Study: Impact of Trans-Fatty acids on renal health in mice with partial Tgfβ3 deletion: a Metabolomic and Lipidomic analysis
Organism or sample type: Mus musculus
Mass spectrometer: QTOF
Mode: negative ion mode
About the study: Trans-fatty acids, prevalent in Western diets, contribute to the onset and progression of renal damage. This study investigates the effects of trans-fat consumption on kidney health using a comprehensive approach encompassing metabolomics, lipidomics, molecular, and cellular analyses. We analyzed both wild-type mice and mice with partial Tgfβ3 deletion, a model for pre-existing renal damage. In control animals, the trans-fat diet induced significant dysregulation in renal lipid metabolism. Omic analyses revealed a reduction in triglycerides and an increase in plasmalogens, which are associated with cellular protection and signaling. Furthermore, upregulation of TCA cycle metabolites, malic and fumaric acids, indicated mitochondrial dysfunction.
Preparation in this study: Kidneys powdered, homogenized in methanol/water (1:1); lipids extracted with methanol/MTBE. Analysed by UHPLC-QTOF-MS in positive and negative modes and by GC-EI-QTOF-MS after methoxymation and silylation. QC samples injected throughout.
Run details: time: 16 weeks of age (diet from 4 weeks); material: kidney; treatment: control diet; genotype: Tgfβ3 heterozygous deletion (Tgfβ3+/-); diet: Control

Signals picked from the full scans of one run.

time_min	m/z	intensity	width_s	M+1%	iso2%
33.53	310.859	3.5e3	9	-	-
33.53	164.928	3.2e3	12	-	-
33.53	163.926	3.1e3	40	-	-
33.53	303.862	3.0e3	22	-	-
33.53	583.750	2.8e3	7	-	-
33.53	435.816	2.8e3	8	-	-
33.53	275.903	2.7e3	13	-	-
33.53	511.828	2.7e3	11	-	-
33.53	92.902	2.7e3	14	-	-
33.53	612.758	2.6e3	7	-	-
33.53	455.791	2.6e3	5	-	-
33.53	421.837	2.5e3	8	-	-
33.53	215.867	2.5e3	19	-	-
33.53	439.813	2.3e3	10	-	-
33.53	312.856	2.3e3	10	-	-
33.53	353.858	2.2e3	47	-	-
33.53	116.898	2.1e3	9	-	-
33.53	505.804	2.1e3	8	-	-
33.53	521.776	2.1e3	7	-	-
33.53	567.772	2.0e3	7	-	-
33.53	293.879	2.0e3	5	-	-
33.53	258.983	1.9e3	9	-	-
33.53	99.946	1.9e3	63	-	-
33.53	585.750	1.9e3	8	-	-
33.53	347.820	1.8e3	6	-	-
33.53	120.938	1.8e3	16	-	-
33.53	274.861	1.8e3	29	-	-
33.53	478.818	1.7e3	8	-	-
33.53	651.739	1.7e3	6	-	-
33.53	166.923	1.6e3	12	-	-
33.53	597.739	1.6e3	18	-	-
33.53	306.861	1.6e3	8	-	-
33.53	493.852	1.5e3	26	-	-
33.53	551.795	1.5e3	6	-	-
33.53	523.778	1.5e3	12	-	-
33.53	569.770	1.5e3	7	-	-
33.53	408.792	1.5e3	17	-	-
33.53	56.964	1.4e3	9	-	-
33.53	375.843	1.4e3	10	-	-
33.53	457.789	1.4e3	5	-	-
33.53	378.081	1.4e3	15	-	-
33.53	628.743	1.4e3	4	-	-
33.53	140.995	1.4e3	5	-	-
33.53	100.969	1.4e3	26	-	-
33.53	456.795	1.3e3	5	-	-
33.53	548.795	1.3e3	10	-	-
33.53	452.796	1.3e3	4	-	-
33.53	874.940	1.2e3	146	-	-
33.53	90.925	1.2e3	17	-	-
33.55	182.897	3.4e3	13	-	-
33.55	305.863	3.1e3	10	-	-
33.55	366.906	2.8e3	46	-	-
33.55	137.901	2.6e3	12	-	-
33.55	406.860	2.3e3	8	-	-
33.55	171.876	2.1e3	19	-	-
33.55	204.894	2.0e3	10	-	-
33.55	150.962	1.8e3	14	-	-
33.55	378.980	1.8e3	6	-	-
33.55	162.933	1.8e3	39	-	-
33.55	420.791	1.8e3	34	-	-
33.55	344.865	1.7e3	23	-	-
33.55	322.978	1.7e3	4	-	-
33.55	525.807	1.7e3	23	-	-
33.55	87.925	1.6e3	15	-	-
33.55	372.975	1.5e3	5	-	-
33.55	214.925	1.5e3	12	-	-
33.55	169.928	1.4e3	8	-	-
33.55	601.729	1.4e3	17	-	-
33.55	888.937	1.2e3	11	-	-
33.55	124.928	1.2e3	7	-	-
33.57	444.973	3.1e3	7	-	-
33.57	172.991	3.1e3	6	-	-
33.57	248.884	2.4e3	10	-	-
33.57	208.984	2.0e3	7	-	-
33.57	296.990	1.8e3	7	-	-
33.57	88.934	1.7e3	17	-	-
33.57	218.986	1.7e3	20	-	-
33.57	550.973	1.6e3	12	-	-
33.57	1019.957	1.6e3	7	-	-
33.57	201.894	1.6e3	11	-	-
33.57	109.904	1.5e3	7	-	-
33.57	368.052	1.5e3	8	-	-
33.57	139.007	1.5e3	7	-	-
33.57	449.971	1.4e3	9	-	-
33.57	260.865	1.2e3	43	-	-
33.57	93.035	1.2e3	6	-	-
33.58	123.902	3.3e3	10	-	-
33.58	168.990	3.1e3	15	-	-
33.58	240.855	3.1e3	4	-	-
33.58	166.866	3.0e3	9	-	-
33.58	197.890	3.0e3	6	-	-
33.58	124.891	3.0e3	7	-	-
33.58	293.901	2.8e3	5	-	-
33.58	235.858	2.8e3	7	-	-
33.58	297.827	2.4e3	8	-	-
33.58	205.841	2.3e3	4	-	-
33.58	337.205	2.3e3	11	-	-
33.58	203.890	2.3e3	8	-	-
33.58	146.869	2.3e3	5	-	-
33.58	650.966	2.2e3	12	-	-
33.58	128.899	2.2e3	6	-	-
33.58	213.916	2.2e3	11	-	-
33.58	700.963	2.1e3	12	-	-
33.58	397.227	1.8e3	14	-	-
33.58	95.953	1.8e3	9	-	-
33.58	451.969	1.6e3	11	-	-
33.58	198.893	1.4e3	8	-	-
33.58	269.131	1.3e3	21	-	-
33.58	234.867	1.3e3	4	-	-
33.60	199.900	3.0e3	12	-	-
33.60	367.920	3.0e3	4	-	-
33.60	182.918	3.0e3	7	-	-
33.60	255.941	2.6e3	9	-	-
33.60	107.907	2.6e3	7	-	-
33.60	189.859	2.5e3	4	-	-
33.60	226.922	2.1e3	9	-	-
33.60	158.889	2.0e3	6	-	-
33.60	130.876	1.9e3	5	-	-
33.60	376.950	1.8e3	10	-	-
33.60	243.891	1.5e3	10	-	-
33.60	103.921	1.5e3	4	-	-
33.60	750.959	1.5e3	10	-	-
33.60	153.901	1.4e3	5	-	-
33.60	94.981	1.3e3	6	-	-
33.60	400.973	1.3e3	16	-	-
33.60	328.844	1.3e3	4	-	-
33.60	345.958	1.3e3	13	-	-
33.60	210.892	1.2e3	7	-	-
33.60	134.915	1.2e3	30	-	-
33.62	447.974	2.3e3	12	-	-
33.62	377.949	1.5e3	9	-	-
33.62	303.931	1.4e3	4	-	-
33.62	433.829	1.0e3	18	-	-
33.63	426.969	2.8e3	15	-	-
33.63	227.913	2.5e3	13	-	-
33.63	838.940	1.5e3	13	-	-
33.63	257.938	1.2e3	7	-	-
33.63	194.951	1.1e3	13	-	-
33.65	117.935	1.8e3	37	-	-
33.65	70.960	1.3e3	14	-	-
33.65	381.233	1.1e3	10	-	-
33.65	302.931	1.1e3	8	-	-
33.67	350.860	2.3e3	42	-	-
33.67	455.800	2.0e3	71	-	-
33.67	216.873	1.5e3	33	-	-
33.67	447.813	1.4e3	26	-	-
33.67	465.788	1.2e3	19	-	-
33.67	143.941	1.1e3	9	-	-
33.68	118.944	2.8e3	37	-	-
33.68	451.806	1.8e3	26	-	-
33.68	270.865	9.9e2	35	-	-
33.68	554.742	9.3e2	41	-	-
33.70	158.939	3.0e3	27	-	-
33.70	311.963	1.9e3	176	-	-
33.70	191.931	1.8e3	32	-	-
33.70	194.900	1.3e3	23	-	-
33.70	248.880	1.2e3	22	-	-
33.70	128.932	1.1e3	5	-	-
33.70	178.952	9.8e2	6	-	-
33.70	628.748	9.8e2	28	-	-
33.70	258.987	9.8e2	81	-	-
33.70	494.790	9.5e2	22	-	-
33.70	126.980	9.4e2	76	-	-
33.72	498.788	2.0e3	48	-	-
33.72	488.962	1.9e3	15	-	-
33.72	218.982	1.2e3	35	-	-
33.72	611.719	1.1e3	24	-	-
33.73	638.953	2.7e3	12	-	-
33.73	588.957	2.1e3	12	-	-
33.73	227.999	1.8e3	116	-	-
33.73	424.785	1.6e3	92	-	-
33.73	268.897	1.6e3	21	-	-
33.73	188.933	1.5e3	24	-	-
33.73	66.995	1.1e3	39	-	-
33.73	209.006	1.1e3	69	-	-
33.73	61.025	1.1e3	34	-	-
33.73	163.986	9.7e2	57	-	-
33.75	738.946	2.9e3	18	-	-
33.75	688.950	2.8e3	16	-	-
33.75	146.884	1.3e3	78	-	-
33.75	177.975	1.3e3	46	-	-
33.75	570.717	1.2e3	27	-	-
33.75	213.867	1.0e3	9	-	-
33.75	147.011	9.5e2	51	-	-
33.75	264.903	9.4e2	6	-	-
33.77	438.965	1.8e3	17	-	-
33.77	538.960	1.8e3	16	-	-
33.77	207.976	1.7e3	40	-	-
33.77	192.956	1.1e3	12	-	-
33.77	178.956	1.1e3	5	-	-
33.77	192.935	1.0e3	10	-	-
33.78	310.966	3.1e3	23	-	-
33.78	105.014	2.9e3	39	-	-
33.78	788.943	1.7e3	32	-	-
33.78	660.709	1.5e3	48	-	-
33.78	162.951	1.4e3	119	-	-
33.78	388.969	1.3e3	14	-	-
33.78	391.788	1.1e3	24	-	-
33.78	98.939	1.0e3	34	-	-
33.78	599.735	1.0e3	28	-	-
